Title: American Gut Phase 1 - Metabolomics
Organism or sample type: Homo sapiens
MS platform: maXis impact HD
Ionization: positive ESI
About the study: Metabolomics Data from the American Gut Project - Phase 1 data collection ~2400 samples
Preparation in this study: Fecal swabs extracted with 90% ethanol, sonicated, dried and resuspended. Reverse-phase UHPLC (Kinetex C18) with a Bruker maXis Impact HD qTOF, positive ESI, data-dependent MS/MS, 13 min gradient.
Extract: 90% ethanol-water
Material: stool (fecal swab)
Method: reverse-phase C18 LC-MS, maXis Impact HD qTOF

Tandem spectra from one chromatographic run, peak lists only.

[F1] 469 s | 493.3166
98.985,0.02 99.121,0.02 123.046,0.05 135.120,0.02 142.093,0.03 147.045,0.04 163.037,0.04 174.033,0.02
175.037,0.05 177.114,0.04 189.016,0.04 190.023,0.04 199.167,0.03 200.173,0.03 201.031,0.04 202.031,0.07
207.029,0.06 207.062,0.03 209.041,0.03 219.031,0.23 220.034,0.06 251.056,1.00 252.056,0.09 253.042,0.03
296.314,0.02 297.282,0.09 311.258,0.02 311.294,0.10 312.298,0.02 316.132,0.03 323.820,0.03 343.763,0.03
363.180,0.96 364.185,0.16 365.182,0.04 379.177,0.02

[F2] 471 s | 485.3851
81.030,0.04 95.084,0.03 109.098,0.08 115.110,0.07 119.083,0.04 133.073,0.04 150.129,0.03 161.131,0.08
165.130,0.05 173.153,0.13 174.164,0.06 179.144,0.03 185.133,0.08 191.183,0.03 225.125,0.04 289.284,0.03
311.296,0.18 312.296,0.05 351.311,0.05 363.246,0.04 372.309,0.05 377.381,0.03 466.416,0.02 481.283,0.04
482.322,0.03 485.381,1.00

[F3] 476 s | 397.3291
83.086,0.06 186.217,0.08 223.946,0.06 241.160,0.05 335.283,0.07 338.330,0.06 397.327,1.00

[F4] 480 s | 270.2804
84.083,0.03 97.103,0.04 98.107,0.10 142.119,0.05 270.282,1.00

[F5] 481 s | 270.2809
82.075,0.06 83.086,0.06 84.079,0.05 85.105,0.10 98.098,0.05 136.041,0.04 145.069,0.08 154.157,0.05
163.869,0.07 183.018,0.09 268.296,0.05 270.277,1.00

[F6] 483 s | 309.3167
81.069,0.08 84.079,0.04 85.101,0.07 111.120,0.05 135.117,0.04 137.133,0.03 139.073,0.03 221.225,0.04
239.240,0.04 246.183,0.02 270.272,0.02 305.338,0.04 306.825,0.03 309.319,1.00

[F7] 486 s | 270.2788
84.081,0.04 97.100,0.05 112.105,0.04 172.172,0.04 177.122,0.04 233.228,0.04 270.277,1.00

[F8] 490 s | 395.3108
109.105,0.88 140.993,0.73 181.112,0.39 337.308,0.46 393.223,1.00

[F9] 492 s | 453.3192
83.084,0.02 85.102,0.04 98.984,0.04 111.119,0.02 170.073,0.03 171.136,0.06 188.101,0.04 207.213,0.02
210.987,0.02 273.163,0.03 343.052,0.03 395.231,0.03 437.240,0.03 446.852,0.04 453.319,1.00

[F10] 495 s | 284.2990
75.043,0.07 89.065,0.11 96.075,0.05 208.889,0.08 281.206,0.08 282.280,0.09 284.295,1.00

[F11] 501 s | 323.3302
81.069,0.08 97.104,0.09 109.100,0.07 111.116,0.06 186.140,0.09 187.151,0.07 214.216,0.08 284.248,0.08
284.295,1.00 321.322,0.09 323.331,0.23

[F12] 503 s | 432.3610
81.070,0.04 97.101,0.04 98.985,1.00 107.071,0.05 109.107,0.07 116.978,0.04 116.995,0.12 136.077,0.05
137.136,0.04 147.081,0.06 151.075,0.14 152.085,0.09 164.084,0.15 167.069,0.06 179.110,0.04 189.095,0.04
191.037,0.07 191.062,0.06 191.111,0.45 192.114,0.11 193.091,0.08 197.005,0.08 203.108,0.04 217.128,0.06
231.185,0.04 281.289,0.04 397.300,0.06 413.338,0.08 415.362,0.04 430.286,0.03 430.360,0.04 432.359,0.50

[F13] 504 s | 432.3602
95.085,0.05 98.985,0.75 116.996,0.11 118.068,0.03 121.064,0.03 123.113,0.03 125.133,0.03 127.145,0.03
139.076,0.04 151.079,0.17 152.083,0.07 153.053,0.03 158.072,0.03 160.090,0.03 162.043,0.03 163.076,0.06
164.083,0.33 165.087,0.06 173.097,0.03 176.091,0.03 177.094,0.03 189.093,0.15 191.107,1.00 192.113,0.08
194.997,0.03 200.119,0.03 203.082,0.03 219.181,0.04 266.147,0.03 280.173,0.03 413.349,0.03 414.350,0.05
414.810,0.04 415.360,0.04 430.309,0.03 432.359,0.68

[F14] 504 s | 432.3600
95.087,0.07 98.985,1.00 137.134,0.03 151.017,0.03 151.066,0.03 151.082,0.06 152.084,0.08 153.089,0.03
161.061,0.02 163.105,0.02 164.084,0.10 165.084,0.04 165.159,0.03 180.149,0.03 190.107,0.05 191.106,0.44
192.099,0.04 194.991,0.06 198.008,0.03 202.109,0.03 215.109,0.03 217.119,0.02 229.005,0.05 235.162,0.03
261.160,0.03 267.091,0.03 267.170,0.02 281.102,0.02 325.311,0.03 371.361,0.02 396.360,0.03 413.380,0.03
414.355,0.02 430.284,0.07 430.377,0.05 432.358,0.36

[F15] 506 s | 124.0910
123.096,0.13 124.042,0.10 124.087,1.00

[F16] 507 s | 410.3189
95.088,0.18 107.089,0.07 109.103,0.07 121.107,0.16 123.053,0.06 130.052,0.06 135.082,0.10 150.068,0.07
151.077,0.50 152.078,0.20 163.151,0.07 164.079,0.10 165.087,0.09 173.095,0.09 175.075,0.07 175.156,0.14
177.160,0.10 178.099,0.06 189.094,0.16 190.106,0.10 191.110,0.24 191.184,0.06 201.127,0.08 203.082,0.07
203.122,0.19 209.124,0.08 218.138,0.10 229.117,0.06 238.226,0.08 239.182,0.06 275.803,0.06 283.240,0.08
286.178,0.06 391.176,0.06 407.324,0.06 410.321,1.00

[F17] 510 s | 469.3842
107.085,0.05 111.108,0.04 126.021,0.04 150.168,0.06 155.011,0.04 161.085,0.04 185.188,0.04 227.209,0.05
270.244,0.18 271.249,0.12 281.093,0.03 400.136,0.03 416.393,0.03 420.817,0.02 425.253,0.03 466.169,0.02
466.542,0.10 467.338,0.34 467.541,0.08 469.383,1.00

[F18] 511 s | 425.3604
87.046,0.08 129.102,0.04 135.082,0.03 165.091,0.03 166.088,0.03 167.144,0.03 175.133,0.03 179.085,0.03
202.110,0.03 213.116,0.03 229.159,0.04 257.221,0.02 269.768,0.02 367.172,0.04 382.324,0.03 391.103,0.02
422.712,0.03 423.309,0.03 423.348,0.03 425.361,1.00

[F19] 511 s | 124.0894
123.096,0.12 124.041,0.15 124.087,1.00

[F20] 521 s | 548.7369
77.061,0.07 87.047,0.08 99.081,0.12 101.096,0.14 108.083,0.09 117.090,1.00 118.092,0.06 119.096,0.08
133.089,0.06 146.116,0.17 175.135,0.58 176.134,0.11 177.138,0.09 198.138,0.06 204.131,0.09 204.153,0.06
223.172,0.07 233.177,0.29 258.808,0.08 291.212,0.08 297.277,0.06 331.812,0.06 339.160,0.06 391.156,0.09
392.379,0.10 401.301,0.11 405.052,0.06 426.301,0.10 449.353,0.06 466.315,0.07 471.287,0.07 496.858,0.08
529.004,0.06 545.349,0.09 545.443,0.09 546.651,0.07

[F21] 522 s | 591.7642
81.076,0.14 87.042,0.28 99.081,0.29 108.092,0.15 117.090,0.64 130.089,0.11 137.111,0.13 146.142,0.18
152.114,0.13 171.135,0.13 175.097,0.17 186.105,0.11 199.172,0.33 204.155,0.15 227.203,0.35 233.180,0.30
235.168,0.12 243.938,0.10 246.172,0.12 255.230,1.00 258.172,0.12 262.177,0.12 273.220,0.12 277.214,0.18
279.236,0.13 285.012,0.10 291.213,0.10 310.313,0.40 352.255,0.13 356.070,0.12 433.321,0.13 440.218,0.15
490.430,0.10 573.532,0.11 589.354,0.14 589.486,0.15

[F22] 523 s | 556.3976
75.044,0.04 81.031,0.11 87.045,0.04 99.080,0.06 117.092,0.44 131.068,0.04 151.075,0.04 171.122,0.04
175.130,0.10 181.157,0.04 185.117,0.04 186.132,0.04 203.134,0.04 215.141,0.08 227.202,0.08 229.151,0.06
231.209,0.05 233.172,0.06 238.071,0.04 245.229,0.05 261.054,0.04 262.197,0.04 263.184,0.07 294.109,0.04
302.208,0.04 311.300,0.05 312.299,0.07 383.346,0.05 389.249,0.06 389.337,0.05 419.422,0.05 420.431,0.04
553.340,0.04 553.410,1.00 554.274,0.04 554.414,0.74

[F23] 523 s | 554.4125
81.032,0.06 98.987,0.08 117.092,0.61 130.086,0.06 133.084,0.07 137.106,0.07 146.112,0.16 149.131,0.13
175.133,0.23 176.135,0.08 177.166,0.06 186.128,0.19 195.148,0.06 195.803,0.06 204.157,0.06 216.152,0.06
219.221,0.07 243.216,0.07 271.703,0.08 283.281,0.14 284.250,0.06 284.299,0.09 311.297,0.12 312.287,0.09
324.243,0.06 327.273,0.06 367.283,0.07 368.274,0.07 371.109,0.08 493.425,0.08 493.477,0.07 506.331,0.09
552.366,0.08 552.424,0.08 552.559,0.07 554.409,1.00

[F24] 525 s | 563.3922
81.031,0.12 87.044,0.28 117.092,0.16 120.083,0.16 146.108,0.22 157.099,0.17 159.122,0.12 165.068,0.13
167.033,0.13 186.126,0.50 204.149,0.16 213.104,0.13 233.180,0.29 273.184,0.16 279.234,0.16 281.218,0.17
282.281,0.75 299.317,0.13 310.275,0.13 310.315,0.78 311.313,0.26 327.340,0.15 329.221,0.16 351.235,0.14
378.344,0.13 393.344,0.14 431.391,0.19 457.268,0.29 516.328,0.14 522.378,0.13 560.403,0.25 560.474,0.44
561.323,1.00 561.436,0.14 561.485,0.69 563.388,0.50

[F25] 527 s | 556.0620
81.029,0.10 99.073,0.11 102.096,0.07 108.086,0.29 115.078,0.23 117.090,0.86 118.095,0.11 129.091,0.07
131.082,0.07 135.115,0.13 146.112,0.15 170.108,0.07 175.135,1.00 176.002,0.07 186.123,0.16 195.153,0.11
213.037,0.07 215.139,0.12 216.149,0.09 233.178,0.22 244.170,0.09 291.214,0.11 302.208,0.10 311.295,0.10
312.296,0.17 313.227,0.09 317.245,0.09 349.322,0.08 385.657,0.08 389.254,0.13 407.303,0.08 487.304,0.10
553.322,0.15 553.389,0.21 554.412,0.16 554.445,0.14

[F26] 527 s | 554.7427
81.030,0.25 87.030,0.09 87.044,0.21 99.082,0.11 101.057,0.09 101.096,0.13 108.085,0.17 115.075,0.37
117.090,1.00 118.122,0.09 146.115,0.09 173.115,0.09 175.133,0.80 186.129,0.20 195.115,0.10 201.086,0.08
204.153,0.17 215.134,0.11 231.216,0.09 233.178,0.51 236.109,0.12 244.166,0.21 273.188,0.15 291.208,0.10
302.217,0.14 309.230,0.11 311.235,0.08 311.300,0.19 314.778,0.12 346.154,0.09 389.246,0.10 430.067,0.08
459.312,0.09 534.499,0.08 538.423,0.08

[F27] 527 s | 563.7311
81.031,0.10 87.046,0.09 117.091,0.12 120.097,0.08 158.105,0.12 160.115,0.09 168.079,0.08 171.115,0.08
175.131,0.13 181.123,0.08 186.125,0.21 193.161,0.10 214.158,0.09 215.146,0.20 233.184,0.08 245.228,0.10
247.833,0.14 264.245,0.08 281.298,0.22 282.279,1.00 283.285,0.15 302.213,0.13 310.312,0.67 311.312,0.24
313.204,0.08 327.340,0.22 331.215,0.11 449.356,0.09 495.280,0.08 515.326,0.15 554.391,0.08 560.389,0.23
560.470,0.26 561.321,0.20 561.365,0.11 561.494,0.43

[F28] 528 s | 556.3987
81.030,0.24 81.071,0.06 99.082,0.07 108.086,0.07 115.077,0.11 117.091,1.00 118.094,0.08 124.087,0.14
146.113,0.07 147.120,0.06 149.136,0.12 161.132,0.07 175.133,0.70 176.136,0.09 177.153,0.06 186.123,0.31
199.155,0.06 201.169,0.06 215.144,0.11 233.178,0.20 244.154,0.11 262.199,0.06 263.195,0.06 274.180,0.07
291.230,0.22 292.220,0.10 307.267,0.09 309.226,0.06 311.291,0.06 313.195,0.08 382.939,0.07 453.107,0.09
541.475,0.07 553.393,0.07 554.411,0.06 554.447,0.06

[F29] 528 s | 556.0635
81.034,0.26 99.081,0.09 101.097,0.08 115.079,0.10 117.091,1.00 124.088,0.12 137.138,0.08 146.112,0.26
166.133,0.07 175.133,0.74 176.790,0.08 186.127,0.22 195.148,0.08 204.152,0.24 215.147,0.23 219.130,0.10
233.173,0.39 234.183,0.10 242.190,0.08 244.166,0.22 271.710,0.08 283.253,0.12 288.134,0.09 292.229,0.11
301.226,0.08 311.295,0.14 331.210,0.10 342.291,0.07 371.115,0.09 389.251,0.23 403.348,0.14 405.250,0.07
429.286,0.15 449.374,0.07 553.394,0.12 554.417,0.14

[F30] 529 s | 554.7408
81.031,0.25 83.087,0.09 115.074,0.14 117.091,1.00 125.133,0.12 133.100,0.13 137.109,0.18 145.077,0.10
146.113,0.11 157.099,0.10 157.128,0.25 175.133,0.73 176.781,0.10 181.165,0.08 186.123,0.37 194.129,0.08
195.801,0.10 215.060,0.13 227.233,0.09 233.180,0.29 234.177,0.14 244.166,0.16 259.839,0.15 262.197,0.11
270.710,0.09 291.219,0.31 302.208,0.08 311.290,0.10 349.258,0.13 367.260,0.10 371.097,0.16 389.261,0.11
398.201,0.10 427.805,0.09 475.437,0.09 552.525,0.13

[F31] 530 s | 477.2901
87.044,0.02 98.985,1.00 99.022,0.02 99.118,0.03 116.997,0.09 121.015,0.03 132.100,0.03 153.003,0.05
155.100,0.02 171.019,0.05 197.158,0.03 203.143,0.02 250.074,0.02 251.049,0.02 253.040,0.06 267.174,0.08
284.268,0.03 287.776,0.03 299.087,0.02 325.248,0.02 328.118,0.02 332.321,0.03 361.187,0.02 364.895,0.03
365.169,0.16 366.173,0.03 406.200,0.03 420.235,0.02 421.225,0.07 434.101,0.03 435.356,0.17 436.359,0.02
436.505,0.03 447.407,0.02 451.325,0.02 475.295,0.04

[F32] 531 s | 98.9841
80.976,0.04 98.985,1.00

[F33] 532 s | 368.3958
173.130,0.48 183.185,1.00 267.001,0.46 285.008,0.44 298.312,0.32 357.057,0.56

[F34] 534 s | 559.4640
81.031,0.71 97.103,1.00 117.097,0.48 119.085,0.65 124.086,0.63 137.134,0.55 147.118,0.51 151.147,0.44
157.128,0.55 170.120,0.43 175.135,0.99 177.166,0.46 185.163,0.42 186.123,0.70 215.178,0.54 221.229,0.52
229.113,0.48 235.163,0.38 236.180,0.38 255.218,0.45 259.246,0.63 265.205,0.38 277.215,0.46 291.236,0.41
313.202,0.39 315.228,0.44 389.248,0.48 445.395,0.40 447.360,0.43 461.790,0.39 523.448,0.42 541.463,0.57
543.464,0.60 556.458,0.44 556.521,0.64 557.444,0.77

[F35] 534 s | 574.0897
81.031,0.18 99.083,0.09 107.069,0.08 108.085,0.20 109.099,0.08 115.078,0.31 117.092,1.00 118.095,0.15
146.112,0.16 175.134,0.69 186.123,0.42 197.119,0.07 204.152,0.14 233.176,0.36 234.181,0.12 262.200,0.11
279.233,0.11 280.129,0.07 309.232,0.12 319.265,0.12 331.217,0.11 371.241,0.07 389.345,0.20 398.278,0.09
426.329,0.08 428.399,0.09 429.281,0.09 464.377,0.08 541.465,0.07 545.369,0.10 548.482,0.08 555.431,0.09
557.446,0.11 559.468,0.33 571.423,0.13 572.037,0.13

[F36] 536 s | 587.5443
81.064,0.07 83.087,0.10 98.984,0.09 101.058,0.13 117.096,0.08 154.059,0.06 154.123,0.07 169.062,0.06
172.107,0.08 175.131,0.21 193.155,0.07 213.155,0.10 215.157,0.08 221.133,0.07 222.130,0.07 225.050,0.09
235.177,0.07 245.063,0.07 257.269,0.08 287.945,0.07 310.280,0.06 339.266,0.07 419.126,0.15 457.002,0.08
471.294,0.08 475.172,0.11 481.339,0.07 531.252,0.09 546.234,0.09 558.014,0.08 568.540,0.07 584.437,0.10
584.564,0.07 585.153,0.09 585.460,0.23 587.543,1.00

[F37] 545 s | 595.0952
81.029,0.09 99.080,0.12 115.074,0.07 117.091,1.00 118.093,0.15 150.099,0.07 159.140,0.07 169.125,0.08
175.133,0.61 186.062,0.08 186.124,0.50 195.150,0.08 197.118,0.07 215.158,0.09 223.074,0.09 228.203,0.08
233.176,0.23 240.838,0.10 244.154,0.10 255.160,0.15 279.196,0.07 279.249,0.10 291.213,0.15 297.247,0.07
310.313,0.08 311.295,0.12 312.309,0.07 313.280,0.11 354.256,0.07 355.074,0.10 415.793,0.09 503.308,0.07
523.367,0.08 528.783,0.09 592.373,0.08 592.517,0.07

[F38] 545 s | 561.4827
109.101,0.05 124.090,0.05 135.103,0.02 135.120,0.02 149.128,0.03 175.130,0.03 236.244,0.03 255.990,0.03
275.318,0.03 281.292,0.09 282.282,0.83 283.285,0.04 290.070,0.03 299.307,0.18 309.331,0.09 310.310,1.00
311.316,0.07 327.336,0.08 385.341,0.03 389.344,0.03 417.351,0.05 431.374,0.03 435.340,0.04 443.819,0.03
449.366,0.04 487.294,0.03 501.400,0.04 543.459,0.03 544.448,0.03 558.388,0.03 558.462,0.03 559.340,0.03
559.386,0.20 559.471,0.07 559.523,0.03 561.483,0.36

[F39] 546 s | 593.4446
81.014,0.06 81.031,0.24 87.043,0.15 99.081,0.10 115.075,0.13 117.091,1.00 118.098,0.09 137.105,0.09
146.117,0.12 157.102,0.06 157.121,0.06 175.134,0.50 176.138,0.09 183.136,0.05 186.124,0.43 191.983,0.06
204.154,0.05 215.146,0.17 233.176,0.17 234.180,0.09 244.167,0.06 255.155,0.07 273.189,0.16 291.219,0.21
299.254,0.07 310.310,0.07 310.336,0.07 331.216,0.06 349.271,0.11 413.391,0.05 447.291,0.08 466.341,0.07
573.478,0.08 590.062,0.05 591.359,0.08 591.498,0.06

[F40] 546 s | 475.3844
87.043,0.02 98.985,1.00 116.996,0.12 119.088,0.02 131.091,0.04 133.066,0.02 144.101,0.02 153.004,0.05
161.099,0.03 173.138,0.03 189.094,0.02 205.085,0.03 219.135,0.02 251.053,0.03 267.138,0.03 267.172,0.07
268.172,0.03 283.262,0.02 307.113,0.06 363.179,0.02 373.159,0.02 419.233,0.02 431.346,0.06 432.384,0.03
435.358,0.10 436.357,0.02 455.351,0.02 472.320,0.04 473.322,0.03
